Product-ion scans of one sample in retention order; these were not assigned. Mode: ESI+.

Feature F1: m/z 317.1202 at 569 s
(271.182) 999; (204.141) 961; (238.143) 867; (80.944) 829; (151.093) 829; (289.256) 829; (231.109) 754; (258.162) 716; (288.164) 641; (184.889) 622; (315.091) 603; (130.100) 584; (246.200) 528; (255.063) 528

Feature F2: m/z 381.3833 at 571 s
(381.382) 999; (338.339) 438; (125.132) 268; (379.358) 233; (107.968) 226; (232.086) 212; (237.218) 205; (321.325) 194; (240.274) 187; (185.889) 180; (240.971) 169; (97.099) 166; (313.008) 166; (337.848) 166

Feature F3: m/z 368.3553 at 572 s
(368.358) 999; (149.132) 535; (97.101) 470; (151.173) 411; (111.115) 394; (184.890) 364; (178.172) 347; (256.124) 347; (152.045) 335; (158.153) 329; (366.346) 329; (306.208) 294; (345.843) 288; (107.082) 276

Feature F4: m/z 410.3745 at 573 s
(410.374) 999; (266.287) 252; (129.107) 235; (283.285) 196; (292.072) 196; (80.950) 193; (264.231) 193; (208.884) 189; (243.938) 189; (303.303) 189; (345.119) 186; (249.257) 182; (158.967) 179; (332.331) 175

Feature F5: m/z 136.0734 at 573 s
(136.077) 999; (95.060) 595; (96.081) 473

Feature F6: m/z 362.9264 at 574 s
(90.976) 999; (361.148) 743; (226.951) 478; (158.964) 391; (239.086) 285; (195.075) 270; (330.156) 261; (148.085) 246; (294.964) 232; (201.153) 227; (320.325) 212; (361.187) 208; (225.085) 203; (282.071) 193

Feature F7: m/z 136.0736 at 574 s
(136.075) 999; (109.072) 861; (99.964) 524

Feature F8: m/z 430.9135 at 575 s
(226.952) 999; (429.334) 400; (158.963) 342; (362.940) 310; (428.067) 290; (250.879) 265; (172.008) 253; (216.820) 232; (240.163) 228; (309.277) 228; (168.976) 212; (170.974) 212; (407.338) 212; (107.960) 204

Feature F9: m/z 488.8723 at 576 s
(487.364) 999; (148.940) 337; (132.987) 304; (345.732) 304; (401.345) 299; (226.947) 293; (457.371) 293; (106.086) 282; (257.124) 277; (158.965) 266; (218.925) 255; (216.920) 244; (486.338) 239; (130.093) 233

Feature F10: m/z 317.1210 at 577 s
(317.119) 999; (140.991) 398; (257.134) 347; (199.150) 287; (80.949) 259; (315.256) 254; (175.113) 231; (206.895) 194; (165.922) 190; (213.109) 190; (90.973) 185; (213.013) 171; (256.261) 166; (148.933) 139

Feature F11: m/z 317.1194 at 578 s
(317.121) 999; (315.228) 362; (295.227) 275; (274.137) 261; (228.871) 227; (80.949) 222; (315.260) 217; (275.205) 208; (315.126) 208; (150.929) 198; (205.949) 193; (132.982) 183; (190.899) 183; (275.132) 58

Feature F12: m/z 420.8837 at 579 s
(226.954) 999; (158.962) 776; (394.342) 747; (150.975) 708; (419.332) 679; (141.109) 592; (246.140) 592; (377.330) 592; (376.315) 582; (185.892) 572; (216.922) 543; (218.916) 495; (266.252) 485; (338.335) 485

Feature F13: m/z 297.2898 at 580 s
(297.293) 999; (159.973) 269; (97.101) 265; (133.086) 265; (252.875) 241; (184.888) 236; (251.120) 224; (279.260) 216; (101.095) 196; (230.985) 196; (123.114) 179; (162.055) 175; (226.941) 175; (295.685) 175

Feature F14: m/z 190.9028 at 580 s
(95.080) 999; (131.088) 929; (179.144) 859; (87.047) 789; (133.076) 771; (82.940) 631; (107.964) 526; (142.039) 438; (172.081) 158

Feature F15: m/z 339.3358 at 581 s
(339.337) 999; (97.099) 249; (125.128) 227; (281.174) 201; (140.147) 194; (292.262) 194; (203.131) 190; (336.340) 190; (184.889) 183; (227.760) 176; (244.126) 168; (134.996) 157; (297.342) 157; (289.184) 150

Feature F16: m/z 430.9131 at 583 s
(226.952) 999; (90.974) 428; (429.253) 209; (312.224) 149; (233.916) 147; (362.927) 137; (190.037) 134; (371.151) 122; (265.849) 117; (103.043) 112; (428.296) 109; (269.170) 107; (296.903) 107; (429.312) 107

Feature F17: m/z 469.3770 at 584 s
(469.378) 999; (467.402) 274; (115.060) 167; (467.792) 167; (429.389) 156; (207.905) 151; (362.359) 151; (161.014) 148; (252.027) 148; (287.175) 145; (243.124) 137; (323.918) 137; (297.098) 135; (429.339) 135

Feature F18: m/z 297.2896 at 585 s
(297.290) 999; (254.286) 249; (252.282) 229; (212.088) 222; (240.153) 198; (129.100) 194; (185.886) 190; (158.959) 187; (295.285) 187; (183.053) 183; (161.021) 179; (182.892) 179; (213.118) 179; (228.956) 179

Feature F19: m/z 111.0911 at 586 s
(111.090) 999; (99.513) 199; (108.515) 143; (85.365) 14

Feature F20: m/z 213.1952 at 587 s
(213.195) 999; (197.126) 198; (198.085) 183; (211.128) 175; (195.127) 160; (111.087) 153; (150.956) 141; (160.091) 137; (155.115) 23

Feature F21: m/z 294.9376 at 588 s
(226.952) 999; (90.979) 398; (158.964) 383; (159.963) 134; (114.123) 127; (227.967) 127; (109.101) 124; (275.205) 114; (163.145) 107; (247.252) 107; (255.123) 104; (268.189) 104; (160.963) 99; (175.976) 99

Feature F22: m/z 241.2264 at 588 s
(241.226) 999; (171.151) 220; (198.215) 180; (183.153) 162; (174.938) 118; (160.084) 107; (106.949) 92; (198.864) 18

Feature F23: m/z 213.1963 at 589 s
(213.198) 999; (140.043) 133; (152.072) 126; (170.094) 113; (130.080) 110; (174.116) 110; (197.098) 110; (97.099) 99; (172.086) 96; (147.034) 80; (94.059) 39

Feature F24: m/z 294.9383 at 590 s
(226.950) 999; (158.964) 551; (90.976) 402; (254.279) 176; (279.144) 133; (252.974) 130; (265.250) 130; (165.167) 125; (119.091) 122; (160.963) 109; (266.018) 106; (111.117) 103; (293.160) 103; (227.949) 98

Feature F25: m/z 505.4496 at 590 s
(503.851) 999; (392.000) 598; (232.889) 532; (388.853) 532; (106.952) 486; (469.384) 476; (373.026) 467; (270.983) 458; (302.973) 458; (467.367) 458; (144.982) 448; (252.883) 448; (265.192) 439; (434.392) 439

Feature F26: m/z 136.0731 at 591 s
(119.060) 999; (117.976) 770; (116.058) 166; (127.869) 104

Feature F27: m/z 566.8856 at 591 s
(226.951) 999; (158.965) 559; (362.928) 542; (430.909) 440; (167.094) 296; (141.161) 267; (218.098) 267; (451.138) 267; (124.089) 258; (506.295) 258; (366.055) 254; (564.438) 254; (198.074) 250; (558.404) 250

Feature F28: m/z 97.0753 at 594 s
(97.076) 999; (76.481) 40

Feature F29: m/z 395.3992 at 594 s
(393.366) 999; (142.124) 717; (160.066) 601; (334.305) 601; (90.978) 592; (195.122) 582; (158.966) 553; (230.139) 553; (140.109) 543; (166.088) 533; (293.279) 524; (186.105) 514; (226.951) 504; (337.314) 495

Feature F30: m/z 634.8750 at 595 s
(226.951) 999; (430.911) 692; (158.963) 659; (362.931) 644; (200.955) 389; (191.121) 322; (566.898) 292; (632.669) 255; (119.043) 252; (176.942) 229; (361.262) 229; (300.894) 226; (611.441) 226; (106.954) 222

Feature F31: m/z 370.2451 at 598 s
(124.088) 999; (247.166) 692; (189.136) 141; (325.874) 135; (165.108) 124; (324.325) 120; (162.105) 118; (307.140) 114; (148.082) 111; (200.966) 111; (303.901) 109; (125.090) 105; (313.175) 103; (276.000) 99

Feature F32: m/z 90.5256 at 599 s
(88.023) 999; (79.017) 444; (88.004) 147; (79.000) 88; (89.002) 88; (79.998) 69; (81.997) 65; (80.013) 58; (82.022) 58; (87.006) 58; (78.887) 51; (80.992) 37

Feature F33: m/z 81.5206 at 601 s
(79.017) 999; (80.020) 143; (75.012) 102; (79.074) 57; (79.087) 28

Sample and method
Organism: Pan troglodytes
MS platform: maXis
Preparation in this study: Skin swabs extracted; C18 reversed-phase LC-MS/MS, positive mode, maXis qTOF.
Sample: method: C18 reversed-phase, positive mode, maXis; material: skin swab
Data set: Skin of the Hadza - C18-LC-MS/MS Positive Polarity
